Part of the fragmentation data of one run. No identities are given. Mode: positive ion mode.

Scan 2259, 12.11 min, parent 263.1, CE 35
86.1 0.079
132.1 1.000

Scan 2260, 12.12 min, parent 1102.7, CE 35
485.3 0.210
486.2 0.259
647.3 0.257
648.4 0.249
665.3 0.801
666.4 1.000
1043.6 0.124
1044.4 0.221
1083.8 0.111
1084.7 0.401

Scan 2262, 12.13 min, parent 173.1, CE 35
99.4 0.021
117.1 0.022
130.2 0.031
131.4 0.079
132.1 0.088
138.1 0.023
143.0 0.031
145.0 0.086
155.2 0.288
156.2 1.000

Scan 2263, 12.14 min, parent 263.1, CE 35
86.2 0.081
132.1 1.000

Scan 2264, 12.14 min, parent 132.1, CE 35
86.1 1.000

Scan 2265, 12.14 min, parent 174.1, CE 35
114.2 0.095
118.1 0.061
128.2 0.295
132.0 0.225
133.1 0.123
142.3 0.137
146.2 0.139
153.8 0.139
156.1 0.674
157.2 1.000

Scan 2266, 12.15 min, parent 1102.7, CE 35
485.3 0.228
486.3 0.173
607.2 0.113
647.2 0.255
648.3 0.228
665.3 0.893
666.3 1.000
892.5 0.110
1044.5 0.204
1084.5 0.497

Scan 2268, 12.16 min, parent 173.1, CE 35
130.2 0.022
131.2 0.035
132.2 0.060
145.1 0.047
155.1 0.170
156.1 1.000

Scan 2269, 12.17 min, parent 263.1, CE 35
86.2 0.087
132.2 1.000

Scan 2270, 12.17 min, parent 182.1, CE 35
136.1 0.256
165.1 1.000

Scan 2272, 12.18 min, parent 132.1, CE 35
86.1 1.000

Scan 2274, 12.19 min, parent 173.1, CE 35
99.4 0.024
129.2 0.072
130.3 0.115
131.2 0.246
132.2 0.104
143.2 0.028
145.2 0.315
155.1 0.232
156.1 1.000
163.7 0.061

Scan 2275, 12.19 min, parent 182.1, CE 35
136.1 0.252
165.1 1.000

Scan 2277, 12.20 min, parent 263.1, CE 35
86.2 0.083
132.1 1.000

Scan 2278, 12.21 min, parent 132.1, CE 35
86.1 1.000

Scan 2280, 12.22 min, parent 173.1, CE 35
111.1 0.025
129.1 0.088
130.2 0.103
131.0 0.081
131.9 0.070
143.0 0.023
144.9 0.263
155.3 0.279
156.2 1.000

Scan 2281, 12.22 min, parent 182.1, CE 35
136.1 0.262
165.0 1.000

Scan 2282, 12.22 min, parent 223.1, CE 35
117.2 0.029
145.3 0.033
152.1 0.090
153.1 0.146
177.1 0.131
182.2 0.040
195.2 0.121
205.1 0.126
207.1 1.000
209.0 0.072

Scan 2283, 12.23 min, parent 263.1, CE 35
86.2 0.075
132.1 1.000

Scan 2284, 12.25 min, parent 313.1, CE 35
182.2 1.000
284.9 0.040
295.1 0.022

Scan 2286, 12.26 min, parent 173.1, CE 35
109.1 0.029
127.2 0.022
129.0 0.032
130.1 0.039
131.1 0.061
132.1 0.069
145.2 0.139
155.1 0.155
156.1 1.000
163.6 0.041

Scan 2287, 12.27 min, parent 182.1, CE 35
136.2 0.243
165.1 1.000

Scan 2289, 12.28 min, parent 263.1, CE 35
86.1 0.078
132.1 1.000
245.0 0.020

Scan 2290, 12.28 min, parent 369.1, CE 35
119.3 0.084
136.1 0.086
156.1 0.053
164.8 0.115
182.1 1.000
251.0 0.083
269.2 0.060
322.9 0.125
327.2 0.116
351.0 0.096

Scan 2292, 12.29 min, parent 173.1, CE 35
130.2 0.030
131.3 0.056
132.1 0.051
145.1 0.059
155.2 0.265
156.1 1.000
163.7 0.039

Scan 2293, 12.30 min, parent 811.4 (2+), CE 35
666.2 0.154
680.2 0.539
681.0 0.153
722.8 0.128
736.7 1.000
737.5 0.316
788.3 0.198
1164.5 0.107
1165.6 0.163
1222.6 0.079

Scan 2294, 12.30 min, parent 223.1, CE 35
145.2 0.033
152.2 0.101
153.1 0.152
177.0 0.149
181.1 0.048
187.2 0.061
195.0 0.156
205.2 0.122
207.1 1.000
209.0 0.068

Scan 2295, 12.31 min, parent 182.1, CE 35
136.1 0.246
165.1 1.000

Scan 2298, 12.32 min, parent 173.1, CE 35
127.1 0.022
130.2 0.026
131.2 0.046
132.1 0.069
145.2 0.063
155.2 0.212
156.1 1.000
163.7 0.048

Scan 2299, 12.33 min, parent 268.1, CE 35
136.1 1.000

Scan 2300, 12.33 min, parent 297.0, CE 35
136.1 0.184
243.4 0.098
249.9 0.116
251.2 0.137
255.0 0.187
261.2 0.120
269.0 0.091
278.9 1.000
280.0 0.248
281.0 0.158

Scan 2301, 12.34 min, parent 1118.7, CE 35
667.5 0.615
1074.9 1.000

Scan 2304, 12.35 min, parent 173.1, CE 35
110.3 0.021
130.2 0.028
131.1 0.055
132.1 0.098
145.1 0.057
155.1 0.163
156.1 1.000
163.6 0.030

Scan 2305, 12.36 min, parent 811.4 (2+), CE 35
666.0 0.166
679.9 0.286
680.7 0.367
722.7 0.161
736.7 1.000
737.5 0.265
788.2 0.199
1164.5 0.163
1165.6 0.138
1222.6 0.081

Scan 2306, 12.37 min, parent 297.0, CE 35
136.2 0.204
251.2 0.360
253.0 0.260
255.2 0.274
256.0 0.160
269.1 0.169
278.5 0.190
279.2 1.000
280.1 0.145
281.1 0.360

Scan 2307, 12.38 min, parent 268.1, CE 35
136.1 1.000
240.0 0.034

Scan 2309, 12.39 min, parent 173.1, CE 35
130.3 0.020
131.1 0.034
132.1 0.171
145.1 0.045
155.1 0.177
156.1 1.000
163.8 0.031

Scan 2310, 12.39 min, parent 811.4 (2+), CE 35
666.1 0.134
680.2 0.559
681.1 0.123
722.8 0.141
736.7 1.000
737.4 0.250
788.4 0.194
793.7 0.091
1164.5 0.134
1165.6 0.156

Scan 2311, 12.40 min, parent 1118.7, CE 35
599.2 0.125
677.0 1.000

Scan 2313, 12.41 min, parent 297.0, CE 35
136.1 0.191
251.2 0.298
253.1 0.099
256.1 0.193
261.3 0.151
265.3 0.146
279.2 1.000
280.1 0.162
281.1 0.193
288.0 0.162

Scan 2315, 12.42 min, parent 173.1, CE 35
117.1 0.026
130.3 0.032
131.2 0.055
132.1 0.225
145.2 0.056
155.2 0.178
156.1 1.000

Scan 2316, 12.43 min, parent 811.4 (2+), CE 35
666.2 0.132
679.7 0.185
680.5 0.452
722.7 0.114
736.7 1.000
737.5 0.284
788.0 0.094
788.7 0.136
1164.5 0.124
1165.5 0.176

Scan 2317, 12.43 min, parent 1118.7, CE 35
666.3 0.231
965.9 1.000

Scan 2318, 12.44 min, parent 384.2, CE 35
132.2 1.000
253.1 0.045

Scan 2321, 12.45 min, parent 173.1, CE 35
117.1 0.026
127.2 0.027
130.1 0.026
131.1 0.052
132.0 0.206
145.1 0.051
155.3 0.197
156.1 1.000

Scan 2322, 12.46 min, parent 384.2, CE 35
132.1 1.000
253.1 0.038

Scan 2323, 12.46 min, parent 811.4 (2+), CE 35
666.5 0.105
680.1 0.454
680.9 0.099
722.8 0.134
736.7 1.000
737.5 0.275
788.1 0.184
793.2 0.062
1164.5 0.118
1165.6 0.140

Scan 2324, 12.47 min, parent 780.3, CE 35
255.1 0.469
285.0 0.460
307.0 0.293
309.2 0.223
325.1 1.000
326.8 0.432
364.8 0.697
457.1 0.277
458.8 0.408
628.0 0.507

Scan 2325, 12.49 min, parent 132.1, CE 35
86.1 1.000

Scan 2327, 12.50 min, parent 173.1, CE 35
117.2 0.021
130.2 0.040
131.2 0.075
132.1 0.256
145.2 0.037
155.2 0.193
156.1 1.000

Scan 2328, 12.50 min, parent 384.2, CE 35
132.1 1.000
253.1 0.027

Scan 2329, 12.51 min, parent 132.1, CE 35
86.1 1.000

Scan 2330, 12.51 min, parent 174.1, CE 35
128.2 0.040
132.3 0.068
145.1 0.043
153.4 0.375
154.1 1.000
156.2 0.116
157.2 0.103
162.3 0.190
163.0 0.233
165.7 0.033

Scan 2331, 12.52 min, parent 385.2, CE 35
132.1 1.000
133.2 0.679
231.2 0.025
253.2 0.033
254.0 0.034
270.0 0.085
339.0 0.021
367.0 0.024

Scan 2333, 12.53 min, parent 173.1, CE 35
130.2 0.039
131.4 0.049
132.1 0.191
155.2 0.205
156.2 1.000

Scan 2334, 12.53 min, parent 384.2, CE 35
132.1 1.000
253.0 0.027

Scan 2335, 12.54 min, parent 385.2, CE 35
132.1 1.000
133.2 0.565
253.1 0.034
254.2 0.040
270.2 0.024

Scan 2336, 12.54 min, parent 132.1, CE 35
86.1 1.000

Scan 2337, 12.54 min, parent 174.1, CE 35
132.1 0.031
145.1 0.051
153.9 1.000
156.1 0.057
157.2 0.095
162.1 0.086
162.8 0.298

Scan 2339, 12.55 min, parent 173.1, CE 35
127.2 0.023
130.2 0.042
131.3 0.064
132.2 0.233
145.1 0.058
155.1 0.213
156.1 1.000

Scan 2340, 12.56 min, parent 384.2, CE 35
132.1 1.000
252.9 0.026

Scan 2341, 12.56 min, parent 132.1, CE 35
86.1 1.000

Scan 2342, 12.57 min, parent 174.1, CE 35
128.2 0.081
132.1 0.077
146.0 0.032
153.4 0.590
154.1 1.000
156.1 0.181
157.1 0.208
162.2 0.233
162.9 0.290
165.4 0.049

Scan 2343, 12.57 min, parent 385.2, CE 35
132.2 1.000
133.2 0.614
254.0 0.034
270.1 0.151
339.1 0.025
366.8 0.045

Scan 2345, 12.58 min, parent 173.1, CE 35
117.1 0.023
130.2 0.028
131.4 0.100
132.2 0.189
145.2 0.039
155.3 0.198
156.2 1.000

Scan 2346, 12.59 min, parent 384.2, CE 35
132.1 1.000
253.0 0.033

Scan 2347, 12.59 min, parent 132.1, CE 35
86.1 1.000

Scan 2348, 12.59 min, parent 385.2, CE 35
132.1 1.000
133.2 0.553
254.1 0.048
270.2 0.103
367.3 0.039
368.1 0.035
369.2 0.023

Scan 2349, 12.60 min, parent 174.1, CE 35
128.1 0.047
132.2 0.085
133.2 0.036
145.1 0.051
153.4 0.698
154.0 1.000
156.2 0.172
157.2 0.316
162.0 0.065
162.8 0.542

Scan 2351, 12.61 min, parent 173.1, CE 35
131.2 0.050
132.1 0.195
145.2 0.022
155.1 0.188
156.1 1.000

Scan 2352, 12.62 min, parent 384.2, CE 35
132.2 1.000
253.1 0.027

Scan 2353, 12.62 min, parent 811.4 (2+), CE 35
666.1 0.178
680.1 0.784
680.9 0.155
722.6 0.172
736.4 0.696
737.0 1.000
788.2 0.259
793.4 0.144
1164.5 0.183
1165.6 0.177

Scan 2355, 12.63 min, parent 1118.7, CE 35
682.8 0.594
938.0 1.000
1072.5 0.264

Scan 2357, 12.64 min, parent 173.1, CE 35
110.1 0.026
117.2 0.021
130.3 0.027
131.3 0.070
132.2 0.225
145.1 0.034
155.1 0.191
156.1 1.000

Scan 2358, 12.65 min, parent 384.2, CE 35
132.2 1.000
253.1 0.041
366.1 0.030

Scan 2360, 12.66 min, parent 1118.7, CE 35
835.0 1.000
986.6 0.901

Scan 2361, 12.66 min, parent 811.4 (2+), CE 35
666.2 0.105
679.8 0.198
680.5 0.327
722.9 0.162
736.7 1.000
737.5 0.274
788.3 0.180
793.3 0.091
1164.5 0.141
1165.6 0.163

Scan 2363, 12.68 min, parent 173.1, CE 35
131.2 0.060
132.1 0.256
145.1 0.044
155.3 0.279
156.2 1.000

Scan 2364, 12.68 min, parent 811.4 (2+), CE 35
666.1 0.132
680.1 0.456
681.0 0.098
722.7 0.111
736.6 1.000
737.6 0.154
788.1 0.175
789.0 0.073
1164.5 0.131
1165.6 0.123

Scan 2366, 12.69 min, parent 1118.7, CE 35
490.3 0.260
681.3 0.815
732.9 0.572
849.6 0.381
863.6 0.692
1100.9 1.000

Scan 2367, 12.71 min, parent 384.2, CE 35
132.2 1.000
253.0 0.030
315.9 0.073
366.0 0.090
367.2 0.055
369.0 0.028

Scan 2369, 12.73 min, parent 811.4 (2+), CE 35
666.2 0.087
679.9 0.090
680.5 0.366
722.8 0.097
736.9 1.000
788.3 0.119
793.7 0.111
1164.5 0.090
1165.6 0.111
1222.6 0.060

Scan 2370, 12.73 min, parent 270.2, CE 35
155.1 0.024
229.2 0.038
252.3 0.103
252.9 1.000

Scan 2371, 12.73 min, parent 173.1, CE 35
127.2 0.026
130.2 0.026
131.2 0.048
132.0 0.242
145.3 0.024
155.3 0.218
156.1 1.000

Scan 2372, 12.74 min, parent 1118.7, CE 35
1100.3 1.000

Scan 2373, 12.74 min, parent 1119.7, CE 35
1073.2 1.000

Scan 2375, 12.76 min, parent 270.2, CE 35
252.9 1.000

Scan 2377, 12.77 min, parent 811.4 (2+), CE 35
666.1 0.128
679.8 0.205
680.5 0.300
722.7 0.126
736.7 1.000
737.5 0.161
788.2 0.190
793.2 0.071
1164.5 0.140
1165.5 0.127

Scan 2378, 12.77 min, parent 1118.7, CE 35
571.2 0.268
1051.3 1.000

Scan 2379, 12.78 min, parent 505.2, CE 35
163.1 0.077
199.2 0.041
252.3 0.128
253.0 1.000
307.3 0.052
325.1 0.042
390.3 0.038
414.6 0.198
415.2 0.059
487.1 0.054

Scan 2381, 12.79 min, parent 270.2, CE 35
253.0 1.000

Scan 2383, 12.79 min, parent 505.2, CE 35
163.1 0.058
199.0 0.022
253.0 1.000
274.3 0.022
324.9 0.027
414.8 0.194

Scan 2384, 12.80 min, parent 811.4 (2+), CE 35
666.4 0.101
680.2 0.490
681.0 0.134
722.7 0.128
736.7 1.000
737.4 0.241
788.5 0.173
1164.5 0.124
1165.6 0.133
1222.6 0.063

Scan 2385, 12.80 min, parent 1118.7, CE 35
907.6 1.000
1090.4 0.966

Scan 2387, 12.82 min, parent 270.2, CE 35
253.0 1.000

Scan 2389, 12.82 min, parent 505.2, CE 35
253.0 1.000
342.7 0.045
372.0 0.036
414.7 0.224
415.3 0.144
429.6 0.081
439.6 0.064
487.0 0.035
489.0 0.048
490.3 0.075

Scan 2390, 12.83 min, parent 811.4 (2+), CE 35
666.1 0.133
680.2 0.426
681.0 0.138
723.1 0.090
736.7 1.000
737.5 0.320
788.3 0.196
793.6 0.077
1164.5 0.092
1165.6 0.164

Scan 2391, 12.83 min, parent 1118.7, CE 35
965.8 1.000

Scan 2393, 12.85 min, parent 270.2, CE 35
253.0 1.000

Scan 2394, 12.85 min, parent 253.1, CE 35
91.0 0.114
127.0 0.142
136.2 0.350
145.0 0.425
163.0 1.000
169.1 0.135
199.1 0.295
217.0 0.195
235.1 0.281
236.2 0.157

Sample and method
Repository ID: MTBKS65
